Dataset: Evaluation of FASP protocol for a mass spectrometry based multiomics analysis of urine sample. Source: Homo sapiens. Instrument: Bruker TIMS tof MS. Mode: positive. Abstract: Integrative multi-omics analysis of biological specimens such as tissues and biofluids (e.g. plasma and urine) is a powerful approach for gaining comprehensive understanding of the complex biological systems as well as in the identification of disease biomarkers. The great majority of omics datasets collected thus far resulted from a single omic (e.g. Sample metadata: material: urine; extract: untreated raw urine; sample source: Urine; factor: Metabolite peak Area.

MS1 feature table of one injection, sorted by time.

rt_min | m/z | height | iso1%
17.12 | 762.581 | 3.1e3 | -
17.12 | 302.241 | 2.1e3 | -
17.12 | 501.079 | 2.0e3 | 40
17.13 | 485.105 | 5.8e3 | 44
17.13 | 473.338 | 5.8e3 | 27
17.13 | 280.259 | 2.7e3 | 31
17.15 | 836.657 | 3.0e3 | -
17.15 | 768.577 | 2.6e3 | -
17.27 | 813.606 | 1.8e3 | -
17.29 | 297.236 | 5.3e3 | 19
17.32 | 834.585 | 3.6e3 | -
17.33 | 779.592 | 2.1e3 | -
17.34 | 754.580 | 2.3e3 | 40
17.35 | 226.948 | 2.6e3 | -
17.35 | 663.456 | 1.9e3 | -
17.38 | 753.576 | 4.6e3 | -
17.38 | 809.639 | 3.3e3 | -
17.39 | 751.561 | 3.0e3 | -
17.41 | 850.542 | 2.4e3 | -
17.44 | 619.430 | 3.8e3 | 35
17.45 | 835.654 | 5.5e3 | -
17.45 | 766.560 | 2.9e3 | -
17.46 | 833.574 | 3.1e3 | -
17.47 | 614.474 | 1.8e3 | -
17.48 | 575.405 | 6.6e3 | 33
17.48 | 807.560 | 4.0e3 | -
17.48 | 570.450 | 2.6e3 | -
17.49 | 811.591 | 5.0e3 | -
17.50 | 809.574 | 7.7e3 | -
17.50 | 848.527 | 3.0e3 | -
17.50 | 638.599 | 2.6e3 | -
17.50 | 876.557 | 2.5e3 | -
17.51 | 807.623 | 2.0e3 | -
17.52 | 795.056 | 1.9e3 | 145
17.53 | 835.589 | 1.9e3 | -
17.54 | 752.564 | 1.9e3 | -
17.55 | 531.379 | 8.8e3 | 33
17.55 | 794.555 | 3.6e3 | -
17.56 | 767.562 | 2.1e3 | -
17.57 | 526.424 | 3.4e3 | 43
17.60 | 415.036 | 7.3e3 | 21
17.61 | 796.567 | 2.0e3 | -
17.62 | 482.398 | 3.6e3 | -
17.64 | 832.570 | 6.2e3 | -
17.65 | 522.590 | 7.0e3 | 39
17.67 | 488.357 | 4.4e3 | -
17.70 | 356.280 | 3.6e3 | -
17.70 | 659.278 | 3.1e3 | 35
17.71 | 804.540 | 5.0e3 | -
17.71 | 809.102 | 2.1e3 | -
17.74 | 311.251 | 4.4e3 | -
17.78 | 483.026 | 1.9e3 | -
17.84 | 378.328 | 6.7e3 | 23
17.91 | 278.241 | 3.6e3 | 23
17.92 | 469.307 | 1.9e3 | 29
17.96 | 805.543 | 2.7e3 | -
18.02 | 722.567 | 2.0e3 | 38
18.03 | 717.513 | 2.5e3 | -
18.05 | 245.096 | 2.5e3 | -
18.05 | 247.238 | 2.0e3 | -
18.07 | 481.307 | 1.9e3 | 42
18.07 | 425.281 | 1.8e3 | -
18.08 | 721.563 | 3.9e3 | -
18.13 | 666.630 | 4.8e3 | -
18.16 | 265.249 | 3.8e3 | -
18.16 | 305.260 | 3.5e3 | -
18.17 | 479.306 | 1.8e3 | -
18.19 | 667.633 | 2.4e3 | -
18.20 | 575.097 | 6.1e3 | 55
18.20 | 371.096 | 3.5e3 | -
18.20 | 633.446 | 2.8e3 | 42
18.20 | 688.560 | 2.3e3 | -
18.20 | 355.065 | 2.0e3 | -
18.22 | 734.562 | 2.0e3 | -
18.23 | 589.420 | 5.1e3 | 33
18.25 | 719.528 | 3.3e3 | 59
18.25 | 563.435 | 3.1e3 | 43
18.28 | 550.621 | 4.2e3 | -
18.28 | 584.465 | 2.0e3 | 37
18.30 | 705.561 | 3.5e3 | -
18.31 | 399.205 | 4.6e3 | -
18.32 | 545.395 | 7.0e3 | -
18.32 | 540.439 | 2.5e3 | -
18.37 | 502.372 | 3.8e3 | -
18.38 | 527.384 | 2.6e3 | -
18.38 | 391.219 | 2.0e3 | -
18.41 | 369.292 | 9.0e3 | 30
18.41 | 325.266 | 3.2e3 | 21
18.41 | 551.624 | 2.0e3 | -
18.41 | 293.207 | 1.8e3 | -
18.43 | 496.413 | 2.6e3 | -
18.46 | 274.270 | 4.7e3 | -
18.46 | 480.356 | 2.3e3 | -
18.47 | 424.391 | 4.0e3 | 41
18.49 | 367.330 | 1.8e3 | -
18.52 | 663.561 | 2.3e3 | -
18.52 | 250.174 | 1.8e3 | -
18.53 | 369.346 | 4.9e3 | 32
18.53 | 295.222 | 2.4e3 | -
18.56 | 444.404 | 2.0e3 | -
18.58 | 487.458 | 2.6e3 | -
18.58 | 709.622 | 1.8e3 | -
18.62 | 46.064 | 3.6e3 | -
18.68 | 406.247 | 7.0e3 | 31
18.70 | 726.628 | 1.9e3 | -
18.75 | 539.290 | 2.2e3 | -
18.77 | 546.393 | 2.7e3 | 48
18.79 | 415.182 | 9.1e3 | 27
18.79 | 455.122 | 3.5e3 | 33
18.80 | 172.113 | 4.9e3 | -
18.80 | 393.200 | 3.9e3 | -
18.81 | 384.342 | 3.2e3 | 25
18.82 | 338.337 | 9.1e3 | 24
18.82 | 422.297 | 2.1e3 | 41
18.84 | 60.043 | 2.1e3 | -
18.87 | 398.320 | 1.8e3 | -
19.01 | 651.113 | 2.5e3 | -
19.03 | 371.096 | 2.3e3 | 38
19.03 | 649.115 | 5.1e3 | 65
19.03 | 656.216 | 4.3e3 | 52
19.03 | 628.186 | 3.3e3 | 62
19.15 | 474.099 | 2.1e3 | -
19.18 | 609.444 | 2.6e3 | 49
19.19 | 475.093 | 1.7e3 | -
19.33 | 694.661 | 1.9e3 | -
19.33 | 284.291 | 6.2e3 | 22
19.40 | 468.413 | 2.9e3 | -
19.45 | 449.354 | 6.6e3 | -
19.49 | 450.357 | 1.9e3 | -
19.63 | 447.338 | 2.7e3 | -
19.71 | 599.441 | 2.8e3 | -
19.76 | 284.291 | 2.3e3 | 19
19.81 | 413.131 | 3.0e3 | -
19.86 | 483.026 | 5.0e3 | -
19.92 | 855.194 | 3.8e3 | -
19.93 | 46.065 | 2.6e3 | -
19.94 | 857.193 | 2.9e3 | -
19.95 | 856.195 | 3.0e3 | -
19.97 | 391.279 | 2.7e3 | 40
19.98 | 429.234 | 3.1e3 | 34
19.98 | 858.192 | 1.9e3 | -
20.03 | 723.132 | 5.0e3 | 47
20.03 | 702.204 | 2.0e3 | -
20.04 | 730.234 | 1.8e3 | -
20.14 | 507.322 | 3.4e3 | -
20.14 | 453.327 | 2.7e3 | 33
20.17 | 217.102 | 3.9e3 | -
20.18 | 727.553 | 3.6e3 | -
20.23 | 376.249 | 6.1e3 | -
20.24 | 517.364 | 2.0e3 | -
20.25 | 333.147 | 2.0e3 | -
20.26 | 305.153 | 4.3e3 | -
20.31 | 389.260 | 1.9e3 | -
20.32 | 301.071 | 2.6e3 | 24
20.33 | 304.296 | 3.0e3 | -
20.33 | 329.238 | 1.9e3 | -
20.35 | 403.240 | 6.1e3 | -
20.37 | 466.385 | 4.2e3 | -
20.37 | 245.096 | 2.7e3 | -
20.37 | 464.300 | 2.5e3 | -
20.38 | 207.107 | 1.7e3 | -
20.39 | 685.426 | 7.4e3 | 55
20.42 | 261.127 | 8.1e3 | -
20.42 | 349.178 | 2.0e3 | -
20.45 | 230.245 | 2.6e3 | -
20.46 | 289.122 | 3.3e3 | -
20.47 | 771.600 | 3.8e3 | -
20.48 | 733.564 | 6.4e3 | -
20.49 | 463.296 | 7.7e3 | -
20.50 | 772.603 | 2.2e3 | -
20.51 | 688.558 | 3.7e3 | -
20.55 | 728.556 | 2.1e3 | -
20.55 | 341.261 | 1.7e3 | -
20.58 | 708.619 | 3.2e3 | -
20.58 | 717.568 | 2.6e3 | -
20.73 | 717.530 | 2.3e3 | -
20.82 | 321.310 | 1.9e3 | -
20.86 | 441.291 | 6.5e3 | 30
20.86 | 734.567 | 3.3e3 | -
20.89 | 743.548 | 2.2e3 | -
20.91 | 447.265 | 3.7e3 | -
20.97 | 270.974 | 2.1e3 | -
20.98 | 719.529 | 2.8e3 | -
20.98 | 491.291 | 2.0e3 | -
21.01 | 725.538 | 2.8e3 | -
21.03 | 265.959 | 3.8e3 | 11
21.03 | 331.220 | 3.7e3 | -
21.03 | 60.043 | 1.9e3 | -
21.04 | 741.532 | 1.8e3 | -
21.05 | 717.513 | 1.8e3 | -
21.06 | 764.644 | 1.9e3 | -
21.07 | 781.177 | 8.3e3 | 68
21.07 | 797.150 | 2.3e3 | 74
21.10 | 808.571 | 9.5e3 | 49
21.10 | 804.540 | 9.2e3 | 55
21.10 | 378.895 | 8.3e3 | -
21.10 | 294.935 | 8.0e3 | -
21.10 | 832.571 | 6.4e3 | 42
21.10 | 835.654 | 5.1e3 | 50
21.10 | 848.528 | 3.9e3 | 38
